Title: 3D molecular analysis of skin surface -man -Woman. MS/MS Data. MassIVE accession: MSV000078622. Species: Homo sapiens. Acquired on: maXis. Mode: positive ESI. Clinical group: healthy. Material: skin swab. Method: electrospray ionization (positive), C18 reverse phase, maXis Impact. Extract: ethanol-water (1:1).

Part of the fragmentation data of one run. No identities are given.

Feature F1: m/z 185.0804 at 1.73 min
m/z 183.1002 | 100; 166.1118 | 36; 114.9537 | 36; 137.0965 | 33; 113.9637 | 31; 119.0826 | 31; 170.0073 | 31; 183.0699 | 31; 142.9642 | 30; 141.9556 | 29; 129.0623 | 28; 159.9678 | 28; 165.0516 | 27; 170.1215 | 27.

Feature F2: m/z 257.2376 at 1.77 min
m/z 239.1533 | 100; 193.1184 | 79; 149.1284 | 78; 237.2183 | 67; 111.1200 | 66; 241.1146 | 66; 255.1190 | 63; 154.0853 | 60; 183.0969 | 60; 114.9431 | 52; 163.0711 | 48; 211.2061 | 45; 174.9864 | 40; 195.0564 | 40.

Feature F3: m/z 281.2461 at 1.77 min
m/z 223.0916 | 100; 153.1332 | 66; 279.1597 | 53; 221.1361 | 48; 125.0984 | 47; 204.8770 | 45; 265.1457 | 37; 268.8168 | 5.

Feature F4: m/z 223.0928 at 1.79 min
m/z 223.0943 | 100; 182.9515 | 35; 205.9637 | 32; 193.0134 | 31; 121.0646 | 29; 182.9704 | 29; 168.1133 | 27; 203.0410 | 26; 95.9766 | 25; 131.0003 | 24; 207.0505 | 24; 193.1129 | 23; 124.0611 | 19; 182.9057 | 19.

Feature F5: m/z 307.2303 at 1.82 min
m/z 138.0652 | 100; 268.9603 | 92; 187.0086 | 78; 97.0989 | 73; 305.2519 | 73; 249.1121 | 72; 305.1656 | 72; 217.8721 | 67; 273.1310 | 67; 198.8462 | 58; 191.0250 | 45; 275.9701 | 8.

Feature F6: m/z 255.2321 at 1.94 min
m/z 240.1543 | 100; 97.1047 | 91; 127.1118 | 88; 125.9254 | 81; 136.0784 | 81; 239.1972 | 78; 217.0620 | 73; 255.2300 | 73; 197.1072 | 70; 253.1107 | 67; 209.0994 | 64; 229.9431 | 61; 195.0590 | 56; 215.1984 | 53.

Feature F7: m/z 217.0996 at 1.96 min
m/z 144.0834 | 100; 183.1006 | 78; 128.0448 | 57; 130.0863 | 54; 176.9319 | 54; 106.0337 | 53; 215.0643 | 50; 151.0765 | 49; 173.1077 | 48; 103.0528 | 47; 174.9864 | 47; 145.0856 | 43; 177.0008 | 43; 155.9014 | 42.

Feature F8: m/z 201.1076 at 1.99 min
m/z 183.1023 | 100; 125.9680 | 60; 199.0932 | 59; 182.9919 | 55; 160.9712 | 52; 167.1060 | 51; 142.1047 | 47; 182.0939 | 42; 158.9602 | 37; 153.0914 | 31; 130.9776 | 23.

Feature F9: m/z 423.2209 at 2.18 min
m/z 291.0796 | 100; 250.2819 | 78; 186.0871 | 66; 335.1676 | 62; 139.0396 | 60; 423.2228 | 59; 166.0681 | 58; 216.1044 | 58; 340.1115 | 57; 227.1362 | 55; 357.2072 | 55; 350.1711 | 53; 405.0881 | 49; 225.0625 | 47.

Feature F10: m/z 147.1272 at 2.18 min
m/z 141.1336 | 100; 147.1253 | 67; 128.0784 | 62; 129.1131 | 60; 130.0272 | 56; 118.0683 | 54; 93.0455 | 53; 111.0927 | 49; 136.0174 | 49; 115.0390 | 47; 128.9515 | 46; 142.1236 | 39; 120.1072 | 38; 133.9642 | 26.

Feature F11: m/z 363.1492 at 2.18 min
m/z 167.0775 | 100; 139.0420 | 53; 182.0454 | 46; 241.9154 | 44; 192.0468 | 43; 168.0745 | 41; 185.0786 | 38; 251.0822 | 38; 228.0820 | 37; 303.2246 | 36; 345.0620 | 36; 334.1373 | 35; 277.1217 | 34; 318.1029 | 33.

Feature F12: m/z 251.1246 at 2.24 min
m/z 251.1223 | 100; 143.1075 | 48; 166.0579 | 43; 95.0119 | 40; 129.0284 | 39; 212.0948 | 32; 214.8221 | 30; 200.0406 | 30; 195.1063 | 27; 249.1121 | 25; 149.0239 | 18; 203.0750 | 10.

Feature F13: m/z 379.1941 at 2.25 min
m/z 379.1931 | 100; 377.1106 | 24; 360.0262 | 21; 205.1049 | 17; 364.3210 | 17; 247.0778 | 16; 295.2008 | 16; 183.1076 | 16; 318.2308 | 15; 289.0816 | 15; 187.0222 | 15; 232.1090 | 15; 362.1288 | 15; 377.2102 | 15.

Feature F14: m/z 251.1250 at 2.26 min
m/z 251.1264 | 100; 249.1480 | 22; 238.0865 | 18; 203.0693 | 18; 132.9619 | 16; 249.1028 | 16; 205.0207 | 15; 232.0731 | 14; 195.0591 | 14; 221.0354 | 14; 249.0776 | 14; 158.1256 | 13; 244.0746 | 13; 171.0364 | 13.

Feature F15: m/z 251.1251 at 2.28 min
m/z 251.1243 | 100; 208.8380 | 40; 249.1028 | 40; 249.1499 | 38; 218.9162 | 37; 125.1407 | 37; 191.0746 | 37; 237.0926 | 36; 97.1048 | 34; 193.0820 | 34; 223.9981 | 34; 186.9842 | 33; 101.9889 | 32; 216.9361 | 31.

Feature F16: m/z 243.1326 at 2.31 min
m/z 243.1302 | 100; 197.1285 | 75; 241.1490 | 35; 241.1098 | 32; 225.1431 | 31; 193.0768 | 30; 109.0653 | 28; 104.9788 | 27; 129.0645 | 27; 132.1027 | 25; 198.1283 | 25; 227.1692 | 24; 205.0763 | 24; 221.9297 | 23.

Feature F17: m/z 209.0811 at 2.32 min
m/z 209.0797 | 100; 133.0651 | 54; 153.0691 | 54; 194.0612 | 52; 99.0479 | 39; 207.1563 | 39; 168.9528 | 24; 127.0714 | 17.

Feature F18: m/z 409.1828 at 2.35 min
m/z 409.1821 | 100; 182.0803 | 38; 305.0190 | 26; 150.0972 | 22; 348.0332 | 22; 260.1595 | 21; 278.1564 | 21; 220.1693 | 21; 209.0770 | 20; 322.2229 | 20; 391.3246 | 20; 407.2942 | 19; 347.0797 | 19; 371.1673 | 18.

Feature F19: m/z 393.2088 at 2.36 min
m/z 393.2140 | 100; 121.0297 | 33; 377.8027 | 33; 167.0287 | 30; 238.0895 | 30; 335.2260 | 28; 178.0826 | 27; 373.2444 | 26; 384.1574 | 26; 369.1878 | 25; 149.0190 | 25; 167.0673 | 23; 191.0030 | 23; 352.0469 | 23.

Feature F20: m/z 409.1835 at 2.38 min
m/z 409.1830 | 100; 105.0727 | 21; 136.0778 | 18; 370.2974 | 18; 262.1275 | 17; 407.2058 | 17; 233.1713 | 17; 152.1521 | 16; 278.1530 | 16; 380.1659 | 16; 195.9634 | 15; 367.1830 | 15; 369.0807 | 15; 345.2469 | 15.

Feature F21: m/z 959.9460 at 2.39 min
m/z 527.2694 | 100; 959.9585 | 76; 143.0860 | 50; 250.0144 | 50; 136.0795 | 49; 396.1143 | 46; 866.1873 | 46; 589.1884 | 45; 888.4148 | 45; 957.3839 | 43; 499.1758 | 41; 523.9434 | 41; 949.9846 | 41; 155.0774 | 40.

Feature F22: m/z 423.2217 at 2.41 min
m/z 423.2165 | 100; 354.2794 | 30; 366.1311 | 25; 247.0527 | 24; 165.0592 | 23; 420.7616 | 22; 203.0805 | 22; 251.1294 | 22; 279.1129 | 22; 293.1118 | 19; 202.1090 | 19; 363.9106 | 18; 313.1320 | 17; 420.1005 | 17.

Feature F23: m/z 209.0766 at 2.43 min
m/z 209.0789 | 100; 207.1000 | 49; 105.0706 | 27; 145.9761 | 27; 192.0357 | 24; 149.0967 | 24; 166.0912 | 23; 207.1333 | 23; 207.0617 | 23; 105.0298 | 19; 189.0059 | 16.

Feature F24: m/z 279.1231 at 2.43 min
m/z 141.0981 | 100; 151.0715 | 92; 222.0809 | 85; 243.1520 | 85; 207.1104 | 83; 197.0709 | 81; 136.0545 | 79; 272.0729 | 79; 177.1092 | 77; 261.0685 | 77; 153.0888 | 75; 186.9432 | 71; 221.0294 | 69; 277.1283 | 69.

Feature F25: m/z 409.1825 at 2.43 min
m/z 409.1807 | 100; 388.2950 | 46; 393.4531 | 41; 222.0898 | 36; 266.9990 | 36; 288.1281 | 35; 362.8864 | 35; 249.1748 | 32; 349.1514 | 32; 365.1113 | 31; 379.1420 | 31; 263.0691 | 30; 368.2246 | 29; 226.0697 | 27.

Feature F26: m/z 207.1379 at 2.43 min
m/z 123.0832 | 100; 169.0822 | 71; 207.1390 | 62; 144.9608 | 42; 121.9971 | 29; 123.1472 | 25; 193.8768 | 22.

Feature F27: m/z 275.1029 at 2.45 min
m/z 202.0853 | 100; 156.0826 | 92; 99.0440 | 64; 130.0635 | 62; 203.0911 | 62; 159.0925 | 50; 161.8483 | 47; 257.1471 | 45; 133.0766 | 40; 84.1160 | 38; 129.0676 | 38; 160.0953 | 36; 181.0559 | 36; 197.0820 | 36.

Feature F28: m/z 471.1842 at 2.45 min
m/z 471.1801 | 100; 469.1730 | 32; 323.3669 | 21; 185.0434 | 20; 306.1355 | 20; 247.0902 | 18; 133.0651 | 18; 339.0479 | 18; 428.1126 | 17; 253.0980 | 16; 283.1436 | 16; 400.9969 | 16; 226.1595 | 15; 234.0929 | 15.

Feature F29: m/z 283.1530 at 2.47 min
m/z 283.1532 | 100; 281.1403 | 29; 136.1613 | 22; 174.9704 | 22; 167.1495 | 21; 210.0765 | 20; 111.8533 | 19; 164.9799 | 19; 249.1560 | 19; 195.1062 | 18; 227.2081 | 18; 141.1288 | 18; 242.9658 | 17; 265.1324 | 17.

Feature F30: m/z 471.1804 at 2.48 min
m/z 471.1788 | 100; 262.0533 | 32; 179.0664 | 28; 229.1471 | 28; 211.1336 | 27; 191.0717 | 26; 468.2487 | 26; 152.1398 | 25; 411.7117 | 25; 419.1425 | 25; 168.0667 | 24; 284.1625 | 24; 181.0559 | 23; 379.0529 | 21.

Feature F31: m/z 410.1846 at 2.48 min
m/z 362.2081 | 100; 285.8592 | 59; 408.1297 | 50; 278.1673 | 46; 373.0827 | 45; 102.9214 | 43; 354.0322 | 43; 205.0820 | 42; 247.1527 | 42; 268.0868 | 41; 271.0955 | 41; 196.1054 | 39; 215.1400 | 39; 209.0721 | 38.

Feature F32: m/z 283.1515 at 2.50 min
m/z 283.1519 | 100; 251.0902 | 22; 281.1383 | 17; 223.0901 | 15; 265.1381 | 12; 221.0767 | 10; 211.0978 | 10; 223.1420 | 10; 116.0123 | 9; 177.0615 | 9; 201.1793 | 9; 145.0854 | 9; 186.0274 | 9; 215.2013 | 9.

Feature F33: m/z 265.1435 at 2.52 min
m/z 205.1304 | 100; 118.0424 | 97; 187.0793 | 93; 111.0801 | 91; 187.0303 | 91; 111.0507 | 84; 198.0135 | 79; 94.9809 | 76; 163.1497 | 76; 188.1260 | 72; 211.1105 | 72; 218.0895 | 72; 263.1230 | 72; 95.0817 | 71.

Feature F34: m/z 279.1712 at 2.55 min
m/z 173.0672 | 100; 219.1046 | 98; 115.9630 | 80; 260.0406 | 78; 105.0645 | 75; 277.1118 | 75; 123.0920 | 73; 224.1439 | 73; 185.0326 | 72; 187.1855 | 72; 166.0835 | 70; 263.1273 | 66; 194.0847 | 64; 215.1488 | 61.

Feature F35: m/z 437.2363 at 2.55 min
m/z 437.2339 | 100; 426.0523 | 40; 283.1605 | 39; 408.7130 | 38; 129.1040 | 37; 135.9872 | 36; 398.8797 | 35; 180.0264 | 34; 341.2906 | 34; 404.1354 | 34; 435.2326 | 33; 110.0756 | 32; 90.9953 | 30; 138.0582 | 30.

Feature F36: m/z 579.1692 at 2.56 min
m/z 579.1707 | 100; 426.6563 | 60; 233.1378 | 53; 313.3469 | 47; 181.0506 | 45; 190.0553 | 45; 548.0100 | 45; 565.5577 | 45; 338.1179 | 44; 537.1306 | 44; 213.0639 | 43; 341.1570 | 42; 314.1083 | 41; 172.0894 | 40.

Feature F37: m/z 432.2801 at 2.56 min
m/z 415.2657 | 100; 427.3801 | 76; 303.0867 | 71; 415.2558 | 64; 388.1579 | 60; 264.3069 | 58; 423.2718 | 56; 132.1050 | 54; 327.1949 | 54; 181.0586 | 52; 215.1430 | 51; 296.1280 | 47; 128.0424 | 44; 221.1418 | 44.

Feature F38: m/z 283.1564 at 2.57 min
m/z 283.1523 | 100; 281.1350 | 54; 263.1208 | 24; 239.1500 | 22; 174.1554 | 21; 125.1384 | 20; 181.0586 | 20; 196.1696 | 20; 181.1256 | 20; 264.1193 | 19; 265.1424 | 18; 115.0711 | 17; 197.0681 | 17; 133.0560 | 17.

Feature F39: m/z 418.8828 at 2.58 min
m/z 416.2339 | 100; 106.0477 | 68; 417.2351 | 52; 268.0804 | 51; 418.8877 | 49; 251.1264 | 44; 409.4416 | 44; 216.1231 | 43; 383.8649 | 41; 391.2025 | 40; 190.0635 | 39; 238.2922 | 37; 265.1066 | 37; 343.1977 | 37.

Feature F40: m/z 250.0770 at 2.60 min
m/z 250.0787 | 100; 143.1551 | 80; 95.0895 | 70; 107.0483 | 70; 184.0531 | 70; 203.0527 | 70; 248.1581 | 66; 191.1020 | 62; 216.1158 | 58; 221.0087 | 56; 231.1367 | 51; 244.0870 | 45; 227.9467 | 30; 216.2390 | 17.

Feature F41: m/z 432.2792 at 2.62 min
m/z 432.2742 | 100; 416.2534 | 89; 412.4146 | 63; 381.2063 | 61; 296.9504 | 60; 267.0998 | 54; 133.0830 | 52; 173.0593 | 50; 172.0920 | 49; 415.2488 | 49; 415.1389 | 48; 417.2424 | 48; 417.2700 | 48; 265.1616 | 47.

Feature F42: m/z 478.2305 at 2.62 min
m/z 315.1195 | 100; 137.0596 | 50; 475.2791 | 45; 296.0800 | 41; 149.0591 | 40; 283.1068 | 40; 455.9496 | 39; 463.2493 | 39; 263.1307 | 37; 316.1147 | 37; 150.0824 | 37; 191.1047 | 36; 193.0878 | 36; 205.1275 | 36.

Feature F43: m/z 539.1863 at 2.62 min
m/z 539.1837 | 100; 281.1461 | 32; 498.9889 | 32; 506.9107 | 31; 480.4797 | 29; 210.0910 | 28; 283.1512 | 28; 321.1305 | 28; 393.1452 | 28; 293.1458 | 27; 347.1685 | 27; 119.0434 | 26; 259.1107 | 26; 290.1957 | 25.

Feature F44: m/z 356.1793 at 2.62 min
m/z 356.1798 | 100; 297.1322 | 43; 191.2065 | 41; 317.7054 | 41; 326.1786 | 38; 327.8592 | 38; 250.2409 | 35; 328.1728 | 35; 294.1825 | 33; 237.9666 | 32; 253.1487 | 32; 336.1446 | 32; 183.0671 | 32; 323.1378 | 31.

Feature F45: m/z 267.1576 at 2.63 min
m/z 267.1537 | 100; 251.1136 | 63; 265.1083 | 61; 216.0166 | 59; 205.0876 | 57; 213.1045 | 57; 103.0487 | 54; 227.0612 | 53; 203.1429 | 52; 208.0106 | 52; 251.1736 | 49; 265.2523 | 49; 195.0367 | 46; 226.1086 | 40.

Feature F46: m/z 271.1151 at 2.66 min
m/z 271.1132 | 100; 195.9216 | 28; 155.0749 | 27; 269.1495 | 25; 193.1183 | 24; 211.2059 | 24; 131.0116 | 23; 209.0769 | 21; 233.0771 | 21; 235.1232 | 20; 107.0854 | 19; 152.0490 | 19; 211.1423 | 19; 221.0531 | 19.

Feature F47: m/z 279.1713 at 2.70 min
m/z 188.9868 | 100; 277.1405 | 96; 279.1721 | 85; 192.2095 | 79; 237.1140 | 75; 263.1305 | 73; 133.0307 | 68; 253.1076 | 68; 237.0649 | 66; 221.0442 | 62; 155.0650 | 59; 144.1067 | 58; 242.1445 | 56; 179.0691 | 55.

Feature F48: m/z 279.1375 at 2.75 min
m/z 237.0959 | 100; 277.1050 | 94; 225.0889 | 88; 192.0827 | 63; 181.0185 | 60; 211.0738 | 60; 221.0413 | 53; 199.0819 | 52; 267.0869 | 52; 258.0900 | 49; 178.1118 | 44; 167.0853 | 43; 138.0816 | 41; 245.1235 | 41.

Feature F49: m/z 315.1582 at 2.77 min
m/z 279.1357 | 100; 131.0506 | 26; 211.0769 | 25; 94.0676 | 20; 280.1334 | 20; 282.1132 | 20; 297.1532 | 19; 295.0878 | 19; 152.9829 | 19; 294.0563 | 19; 193.0879 | 18; 277.1307 | 18; 295.1274 | 18; 146.0627 | 17.

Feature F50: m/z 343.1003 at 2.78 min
m/z 181.0505 | 100; 278.0368 | 39; 125.0582 | 38; 130.0703 | 36; 204.1625 | 36; 206.0578 | 36; 310.0267 | 35; 314.1224 | 34; 305.0847 | 34; 273.1046 | 33; 281.0746 | 32; 309.0849 | 32; 279.0664 | 31; 303.0964 | 29.

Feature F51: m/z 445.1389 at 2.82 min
m/z 445.1437 | 100; 263.1306 | 43; 177.0219 | 39; 314.0908 | 28; 142.0833 | 25; 321.7051 | 23; 197.1185 | 23; 213.1627 | 23; 241.0033 | 23; 443.2168 | 23; 443.2717 | 22; 217.1149 | 22; 249.0713 | 22; 327.1010 | 22.

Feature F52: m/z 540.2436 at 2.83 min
m/z 181.0492 | 100; 498.4959 | 71; 219.0977 | 63; 517.8936 | 60; 526.1673 | 51; 145.0519 | 48; 343.1044 | 47; 280.8880 | 46; 305.0538 | 46; 151.0397 | 44; 197.0459 | 44; 294.1008 | 44; 498.9848 | 42; 159.0780 | 41.

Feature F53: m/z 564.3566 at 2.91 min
m/z 547.3311 | 100; 564.3598 | 69; 221.1390 | 49; 548.3357 | 39; 206.9387 | 29; 264.1840 | 28; 181.0516 | 27; 526.5021 | 27; 562.8116 | 25; 312.0520 | 24; 167.8063 | 22; 325.2055 | 22; 426.7346 | 22; 469.0846 | 22.

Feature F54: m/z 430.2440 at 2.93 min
m/z 430.2428 | 100; 216.1265 | 18; 102.0894 | 9; 123.1177 | 8; 99.0440 | 7; 238.0926 | 7; 199.0146 | 6; 129.0171 | 6; 264.2455 | 5; 151.0789 | 5; 289.0915 | 5; 279.0566 | 5; 121.0998 | 5; 257.1063 | 5.

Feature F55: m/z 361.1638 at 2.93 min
m/z 161.0671 | 100; 343.1531 | 57; 147.0505 | 43; 131.0527 | 38; 205.0849 | 38; 130.0772 | 37; 318.1373 | 36; 137.0626 | 35; 189.0915 | 35; 189.0711 | 34; 209.1662 | 34; 109.0633 | 33; 177.1411 | 33; 253.0792 | 33.

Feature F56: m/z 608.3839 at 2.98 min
m/z 608.3872 | 100; 591.3552 | 73; 592.3595 | 41; 267.1622 | 34; 367.2095 | 29; 550.0569 | 25; 365.1683 | 23; 274.1053 | 21; 470.9438 | 21; 187.0657 | 21; 397.1328 | 19; 268.1644 | 19; 548.1636 | 19; 187.9841 | 18.

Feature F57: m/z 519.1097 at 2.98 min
m/z 519.1090 | 100; 442.4739 | 23; 514.2809 | 22; 206.1349 | 21; 356.0684 | 20; 179.1224 | 20; 235.1046 | 19; 418.1815 | 19; 440.6632 | 17; 274.1848 | 16; 195.0701 | 16; 275.1243 | 16; 504.2393 | 16; 417.1201 | 16.

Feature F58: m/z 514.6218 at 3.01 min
m/z 267.1560 | 100; 268.1562 | 85; 181.0503 | 38; 514.6166 | 34; 182.0533 | 32; 271.0889 | 32; 295.0877 | 24; 343.1053 | 23; 463.6690 | 22; 307.1251 | 21; 333.1593 | 20; 397.2040 | 20; 465.1100 | 20; 186.1250 | 19.

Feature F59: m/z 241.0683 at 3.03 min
m/z 241.0698 | 100; 139.1499 | 38; 181.0933 | 37; 205.0876 | 37; 193.1182 | 36; 119.0716 | 36; 161.0947 | 34; 181.0463 | 34; 191.1046 | 34; 193.0822 | 34; 182.0560 | 34; 145.0997 | 31; 173.1509 | 30; 178.0904 | 28.

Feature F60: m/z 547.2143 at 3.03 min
m/z 285.1299 | 100; 547.2174 | 67; 267.1680 | 39; 517.9700 | 28; 317.9537 | 23; 232.9676 | 23; 320.0935 | 22; 211.0786 | 21; 494.6683 | 20; 299.9241 | 19; 235.0651 | 18; 526.5013 | 18; 488.2800 | 17; 277.0818 | 17.
